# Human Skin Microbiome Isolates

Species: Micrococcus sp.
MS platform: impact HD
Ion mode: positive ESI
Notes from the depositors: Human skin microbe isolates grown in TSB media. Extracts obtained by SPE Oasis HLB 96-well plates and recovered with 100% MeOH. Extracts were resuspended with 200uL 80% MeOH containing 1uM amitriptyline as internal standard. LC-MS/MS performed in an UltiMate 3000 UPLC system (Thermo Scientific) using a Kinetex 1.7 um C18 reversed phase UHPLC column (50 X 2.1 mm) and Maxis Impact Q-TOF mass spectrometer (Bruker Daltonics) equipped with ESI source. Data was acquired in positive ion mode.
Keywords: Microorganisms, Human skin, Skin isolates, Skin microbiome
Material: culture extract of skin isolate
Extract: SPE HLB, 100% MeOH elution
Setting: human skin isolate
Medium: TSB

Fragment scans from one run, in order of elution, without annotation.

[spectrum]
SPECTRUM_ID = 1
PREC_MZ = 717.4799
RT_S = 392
#Mass	height (%)
176.974	5
194.985	100
195.989	7
493.247	3
523.471	16
524.470	8
525.475	3
545.452	3
605.361	4
714.479	3

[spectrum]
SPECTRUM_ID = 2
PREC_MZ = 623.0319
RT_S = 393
#Mass	height (%)
289.931	7
290.916	6
291.927	5
331.944	13
351.950	9
353.947	5
393.964	24
395.960	5
413.970	13
415.968	13
455.983	23
457.980	6
475.989	26
477.986	40
540.004	100
541.004	11
558.015	35
623.031	100

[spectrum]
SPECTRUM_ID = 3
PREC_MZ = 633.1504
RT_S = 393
#Mass	height (%)
223.049	2
225.027	1
266.986	1
282.042	1
284.998	2
285.994	1
286.995	2
299.051	1
300.052	2
301.047	2
355.060	3
356.061	2
357.058	4
358.063	1
359.027	1
360.020	1
361.018	2
633.149	100

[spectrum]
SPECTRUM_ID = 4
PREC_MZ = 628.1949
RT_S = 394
#Mass	height (%)
167.033	9
223.047	46
224.048	9
225.028	28
226.027	8
266.985	15
281.038	14
284.997	36
285.998	12
297.072	8
299.049	50
300.049	13
355.061	100
356.062	40
357.060	20
359.022	23
371.092	18
625.037	9

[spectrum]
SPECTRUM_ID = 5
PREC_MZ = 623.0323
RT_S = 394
#Mass	height (%)
125.966	5
269.924	5
289.932	7
291.928	4
331.944	12
351.951	9
373.956	4
393.964	23
413.971	15
415.967	13
455.983	20
457.978	7
475.989	21
477.985	40
540.003	100
541.007	9
558.014	35
623.031	97

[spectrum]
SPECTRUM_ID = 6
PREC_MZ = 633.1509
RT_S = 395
#Mass	height (%)
167.032	1
223.046	4
224.048	1
225.024	2
284.997	2
285.999	1
286.997	3
299.052	1
300.048	2
301.048	3
355.062	5
356.060	4
357.060	7
358.058	2
359.019	1
361.017	2
373.095	2
633.150	100

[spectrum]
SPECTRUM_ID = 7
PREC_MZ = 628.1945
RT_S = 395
#Mass	height (%)
167.035	9
223.046	53
224.051	14
225.027	32
226.029	9
281.038	11
284.998	49
297.069	10
299.050	57
300.052	20
341.007	11
355.061	100
356.062	48
357.059	20
359.020	36
371.093	18
429.081	8
625.036	14

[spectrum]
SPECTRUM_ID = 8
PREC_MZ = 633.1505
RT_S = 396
#Mass	height (%)
194.985	3
223.046	4
225.038	4
227.024	2
283.039	3
285.001	4
286.995	3
288.005	2
299.054	3
300.052	3
301.049	3
355.061	6
356.064	5
357.056	6
359.019	4
361.019	2
373.094	2
633.150	100

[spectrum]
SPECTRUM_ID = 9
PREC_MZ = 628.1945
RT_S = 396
#Mass	height (%)
223.048	44
224.047	13
225.028	28
226.026	10
281.037	17
285.002	45
285.998	16
299.050	66
300.050	16
355.062	100
356.064	51
357.056	17
359.021	30
371.094	12
372.097	12
431.078	11
625.040	24
625.284	23

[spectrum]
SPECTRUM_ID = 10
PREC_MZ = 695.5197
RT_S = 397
#Mass	height (%)
109.073	10
232.081	13
260.077	41
262.095	24
263.097	8
278.092	28
279.090	8
288.074	36
299.249	10
306.087	100
307.089	18
308.102	8
311.285	30
324.096	12
436.229	13
523.471	55
524.472	26
693.459	9

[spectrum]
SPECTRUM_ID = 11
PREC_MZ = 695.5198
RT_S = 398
#Mass	height (%)
232.080	14
234.099	14
260.076	31
261.075	10
262.094	17
278.090	36
288.076	25
289.075	11
299.248	8
306.087	94
307.088	24
311.284	46
312.286	8
324.101	10
523.469	100
524.474	28
548.356	11
693.447	11

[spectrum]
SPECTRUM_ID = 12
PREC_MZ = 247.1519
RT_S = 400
#Mass	height (%)
83.030	5
98.032	4
107.032	7
124.061	100
125.066	6
148.065	21
149.066	3
165.093	11
189.095	4

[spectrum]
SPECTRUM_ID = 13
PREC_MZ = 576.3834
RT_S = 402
#Mass	height (%)
574.452	6
576.384	100

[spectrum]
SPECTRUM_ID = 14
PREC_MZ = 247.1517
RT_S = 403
#Mass	height (%)
107.033	9
120.055	3
124.061	100
125.064	6
148.064	32
165.092	11

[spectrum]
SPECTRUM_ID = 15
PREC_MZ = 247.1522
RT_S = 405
#Mass	height (%)
83.028	4
98.033	4
107.033	6
120.056	4
124.061	100
125.064	10
148.064	26
149.067	2
154.050	2
165.091	9
189.097	2

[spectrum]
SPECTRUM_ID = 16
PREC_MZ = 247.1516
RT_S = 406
#Mass	height (%)
83.031	4
107.033	9
120.055	4
124.061	100
125.062	4
148.064	17
165.093	14

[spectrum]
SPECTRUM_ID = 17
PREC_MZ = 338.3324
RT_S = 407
#Mass	height (%)
69.036	42
81.038	37
83.054	100
93.040	55
95.056	49
97.035	44
97.072	90
100.046	55
107.058	52
109.072	34
111.053	39
111.089	32
114.064	44
121.075	57
135.093	77
139.087	32
149.109	62
338.332	50

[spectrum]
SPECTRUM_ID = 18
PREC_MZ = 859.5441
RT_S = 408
#Mass	height (%)
857.186	4
859.543	100

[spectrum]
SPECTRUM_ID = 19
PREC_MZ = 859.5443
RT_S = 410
#Mass	height (%)
632.459	3
857.184	13
857.641	2
859.542	100

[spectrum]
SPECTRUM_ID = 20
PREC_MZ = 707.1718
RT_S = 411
#Mass	height (%)
223.046	3
224.049	3
225.041	2
284.996	2
299.049	3
300.052	3
301.044	2
355.059	4
356.062	3
357.063	6
359.018	3
361.018	3
431.080	2
537.487	11
538.494	3
704.511	8
705.505	4
707.170	100

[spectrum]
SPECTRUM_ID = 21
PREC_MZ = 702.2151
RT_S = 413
#Mass	height (%)
223.046	54
225.028	17
281.039	11
284.998	38
297.071	14
299.050	63
300.051	10
301.050	12
355.062	100
356.062	37
357.062	17
359.020	53
360.021	20
361.022	9
371.092	31
373.076	12
429.082	30
430.085	16

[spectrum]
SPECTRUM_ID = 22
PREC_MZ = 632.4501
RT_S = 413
#Mass	height (%)
80.918	5
520.321	15
522.329	10
632.450	100

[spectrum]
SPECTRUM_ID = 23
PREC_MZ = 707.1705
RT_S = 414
#Mass	height (%)
223.047	3
224.048	2
225.028	2
284.998	3
286.994	2
299.052	4
300.051	2
301.049	2
355.061	5
356.062	4
357.058	7
358.060	2
359.021	2
360.020	2
361.018	3
431.084	2
537.486	2
707.171	100

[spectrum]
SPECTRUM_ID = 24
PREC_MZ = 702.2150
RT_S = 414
#Mass	height (%)
167.034	9
223.048	32
225.026	20
266.986	9
281.039	14
284.998	32
299.051	42
300.051	13
341.009	9
355.062	100
356.063	37
357.059	17
359.020	44
360.023	12
361.018	11
371.094	22
429.083	20
430.081	10

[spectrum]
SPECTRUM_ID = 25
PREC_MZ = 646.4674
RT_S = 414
#Mass	height (%)
194.984	5
517.324	1
523.468	2
524.472	1
534.332	7
535.335	3
536.350	1
545.449	2
643.423	2
644.441	1
646.467	100

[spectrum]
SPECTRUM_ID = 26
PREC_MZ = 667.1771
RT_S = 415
#Mass	height (%)
73.014	15
167.033	15
221.066	14
225.028	20
239.078	23
283.250	14
284.998	19
299.050	26
311.281	16
341.010	25
355.062	21
356.063	12
359.021	100
360.017	28
361.018	26
429.082	25
430.078	11
665.414	14

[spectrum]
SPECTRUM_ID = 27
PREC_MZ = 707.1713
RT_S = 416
#Mass	height (%)
73.014	3
223.048	5
225.032	2
284.997	4
286.996	2
299.052	4
301.048	3
355.061	5
356.064	4
357.061	8
358.058	2
359.025	3
360.019	2
361.018	3
373.088	3
431.081	2
537.486	4
707.170	100

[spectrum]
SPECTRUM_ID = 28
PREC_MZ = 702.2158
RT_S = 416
#Mass	height (%)
167.035	12
223.046	50
224.048	13
225.029	18
281.040	13
284.997	33
299.051	46
300.050	15
341.008	13
355.061	100
356.063	36
357.059	22
359.019	46
360.021	11
361.016	16
371.093	21
372.093	12
429.082	22

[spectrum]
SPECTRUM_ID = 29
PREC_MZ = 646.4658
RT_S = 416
#Mass	height (%)
194.983	3
404.198	1
453.384	1
517.319	1
523.471	2
524.459	1
534.338	9
535.340	4
545.456	1
643.370	1
643.455	1
644.407	1
646.467	100

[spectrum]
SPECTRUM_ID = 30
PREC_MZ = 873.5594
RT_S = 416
#Mass	height (%)
387.263	1
425.208	1
646.468	1
707.172	1
873.559	100
